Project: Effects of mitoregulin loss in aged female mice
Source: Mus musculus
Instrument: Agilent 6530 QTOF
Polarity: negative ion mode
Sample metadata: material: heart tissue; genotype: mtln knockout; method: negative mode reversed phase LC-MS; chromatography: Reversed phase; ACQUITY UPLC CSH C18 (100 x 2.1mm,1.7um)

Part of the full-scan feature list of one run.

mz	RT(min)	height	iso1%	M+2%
881.5	5.99	9.5e2	62	-
745.5	6.01	4.2e3	43	12
824.5	6.03	4.9e3	46	13
769.5	6.04	1.3e3	51	-
566.4	6.05	2.2e4	30	6
771.5	6.08	1.0e4	43	11
898.6	6.08	7.1e3	52	16
834.5	6.08	1.7e3	57	20
311.3	6.10	6.5e2	-	-
848.5	6.11	2.2e4	46	12
655.4	6.13	1.3e3	40	-
643.3	6.13	7.3e2	53	-
1335.7	6.14	6.4e2	74	-
806.5	6.14	6.1e2	59	-
924.6	6.16	1.8e3	56	21
908.6	6.16	9.9e2	49	-
734.5	6.17	1.2e3	49	-
798.5	6.17	9.4e2	45	-
857.5	6.18	2.4e3	50	17
793.5	6.21	2.7e3	47	23
736.5	6.21	6.3e2	48	-
942.5	6.23	5.8e2	76	-
874.6	6.24	3.7e5	53	12
768.5	6.24	2.0e3	54	17
790.5	6.25	9.2e2	47	-
760.5	6.27	2.6e4	39	11
810.5	6.27	4.1e3	51	16
883.5	6.29	2.0e3	57	20
774.5	6.29	1.2e3	52	-
833.5	6.30	9.1e2	-	-
733.5	6.31	2.1e3	45	-
301.2	6.32	2.1e3	21	-
839.4	6.33	6.2e3	60	29
347.2	6.33	1.2e3	-	-
836.5	6.37	1.2e4	46	13
808.5	6.37	7.6e2	48	-
902.4	6.37	5.7e2	63	-
859.5	6.38	1.8e3	51	-
800.5	6.39	6.2e3	40	-
769.5	6.42	2.0e3	44	-
